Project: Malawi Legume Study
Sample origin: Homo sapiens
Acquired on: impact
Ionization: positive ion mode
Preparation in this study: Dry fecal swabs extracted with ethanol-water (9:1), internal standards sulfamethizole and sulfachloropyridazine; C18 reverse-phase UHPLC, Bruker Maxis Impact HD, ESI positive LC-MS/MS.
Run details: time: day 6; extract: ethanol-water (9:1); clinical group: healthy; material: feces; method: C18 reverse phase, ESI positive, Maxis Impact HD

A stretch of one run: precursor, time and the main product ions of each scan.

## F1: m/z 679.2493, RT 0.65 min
288.9693	9
337.0706	21
337.1079	39
338.1151	8
365.1006	19
365.1356	100
366.1415	27
495.5721	10
502.4414	8
514.1328	8

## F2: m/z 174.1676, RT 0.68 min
85.0621	4
132.0019	4
150.0117	5
156.1014	4
156.1376	100
157.1403	11
162.1972	3
166.0308	4
167.9457	3
174.1696	21

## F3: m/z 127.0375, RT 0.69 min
84.9578	24
99.0379	5
104.9772	5
105.0230	7
116.9719	4
127.0384	100

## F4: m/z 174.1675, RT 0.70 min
85.0620	13
114.0897	6
150.0145	5
151.0103	3
151.0394	3
156.1372	100
157.1422	19
162.0940	3
164.0762	3
174.1669	22

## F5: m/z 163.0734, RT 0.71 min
89.9384	7
98.0207	10
105.0309	19
139.9811	8
140.0414	12
143.9886	11
154.0347	9
157.0206	5
160.0368	14
163.0769	100

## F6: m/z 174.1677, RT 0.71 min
85.0638	9
89.1089	3
131.0601	3
132.0034	4
150.0138	7
151.0002	3
156.1374	100
156.9596	5
157.1402	15
174.1692	39

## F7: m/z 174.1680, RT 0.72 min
85.0657	6
89.1098	3
102.0912	5
114.0860	3
116.0556	2
131.0260	3
151.9772	2
156.1374	100
157.1416	17
174.1671	19

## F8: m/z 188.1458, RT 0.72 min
86.0812	10
86.0969	17
97.9909	10
128.1051	63
128.9491	10
145.1317	100
146.1345	8
169.1368	11
181.9553	12
188.1476	22

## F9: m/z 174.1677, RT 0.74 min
85.0611	4
105.0339	3
108.9899	4
147.9968	5
150.0126	7
155.1000	5
156.1370	100
157.1474	3
158.1388	4
174.1699	21

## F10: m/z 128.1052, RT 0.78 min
83.0499	49
83.0871	42
84.9589	100
100.9901	53
107.0686	57
116.9663	36
116.9877	45
124.9548	74
125.0725	30
128.1043	57

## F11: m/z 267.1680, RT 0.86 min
111.0761	9
137.0597	12
139.0766	9
179.0708	10
182.1249	9
212.9923	8
250.1387	12
251.1499	18
265.0622	9
267.1708	100

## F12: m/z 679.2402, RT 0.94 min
246.9233	8
337.1046	58
338.1002	14
339.0432	9
339.1143	8
365.0780	11
365.1371	100
366.1479	25
415.2919	10
484.8809	8

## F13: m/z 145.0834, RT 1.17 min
81.0321	38
83.0118	19
84.9600	46
104.0452	25
115.0414	28
122.0189	29
130.0621	32
142.0306	45
143.0737	100

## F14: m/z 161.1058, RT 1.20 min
76.0396	4
102.9545	4
115.0551	7
117.0717	11
119.0181	4
143.0734	12
144.0808	100
145.0818	10
145.1112	4
152.0283	5

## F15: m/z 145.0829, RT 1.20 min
84.9603	36
99.0460	33
117.0687	53
118.1186	23
120.9706	20
122.0168	46
127.0558	26
130.0214	21
143.0756	49
145.0820	100

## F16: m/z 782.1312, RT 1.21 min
144.0814	100
145.0871	15
161.1066	94
405.8140	11
450.8231	10
530.1255	11
591.5596	11
609.7858	10
622.0204	24
623.0302	11

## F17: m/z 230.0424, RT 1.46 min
122.0193	8
125.0231	12
138.0952	10
143.1136	8
145.9691	12
169.1009	10
177.1724	9
224.7892	11
224.9477	9
230.0430	100

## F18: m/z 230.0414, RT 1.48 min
84.0795	7
108.0424	9
150.0118	6
152.0210	6
182.0284	7
184.9269	7
200.9660	6
215.0177	6
225.0344	8
230.0430	100

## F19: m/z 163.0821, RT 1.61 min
75.0438	19
91.0540	21
105.0331	53
116.9601	18
119.0178	23
119.0453	19
134.0427	20
136.9530	19
144.0442	100
145.0457	28

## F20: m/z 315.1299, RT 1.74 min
86.0967	2
105.0318	11
113.9128	1
130.0866	2
149.0591	100
150.0635	14
151.0650	1
184.1133	1
230.0225	1
281.0427	1

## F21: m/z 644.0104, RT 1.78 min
95.0859	12
187.9843	11
315.1175	14
324.2358	11
483.6742	13
493.0591	11
499.4757	12
540.8911	11
569.0373	11
644.0099	100

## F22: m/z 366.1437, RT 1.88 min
140.0342	11
141.1097	11
144.0850	10
146.0656	8
147.0935	10
235.1357	8
248.0201	10
324.0269	14
342.1960	11
366.1383	100

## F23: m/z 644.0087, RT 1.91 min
217.1232	10
277.1124	12
281.9432	11
429.9879	12
441.4687	11
526.7702	12
543.8884	10
551.5198	9
602.9762	10
644.0093	100

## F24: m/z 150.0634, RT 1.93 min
89.0605	16
95.0485	19
105.0342	96
110.0073	18
122.0187	16
140.9483	18
148.0276	12
150.0624	100

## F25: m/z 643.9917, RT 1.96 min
324.0904	70
337.1110	74
340.3525	81
368.0367	64
403.3613	64
433.9155	64
443.7240	87
447.5405	66
467.0815	100
611.7706	64

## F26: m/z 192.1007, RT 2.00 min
93.0685	10
105.9582	8
122.9637	10
133.0908	9
135.0363	9
163.0504	10
167.9553	10
171.0502	11
178.0847	8
192.1031	100

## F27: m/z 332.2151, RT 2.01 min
105.0323	12
149.0590	100
150.0602	16
173.1339	11
174.1317	6
201.1268	3
219.1452	3
221.0780	3
296.2900	3
311.1244	4

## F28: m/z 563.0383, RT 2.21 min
271.0287	17
290.0125	9
293.0156	100
295.0065	13
327.1472	9
363.0092	18
406.7725	8
409.0208	8
429.9803	8
441.0047	9

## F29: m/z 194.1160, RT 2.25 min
79.0547	7
91.0540	13
133.0158	9
133.0976	20
134.1064	12
135.0439	32
159.0057	8
169.9934	7
192.0255	9
194.1183	100

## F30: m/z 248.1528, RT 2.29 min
112.1122	16
131.0482	16
155.1163	42
163.0434	10
207.0782	10
210.0705	13
225.0898	100
226.0905	21
229.2067	19
248.1531	68
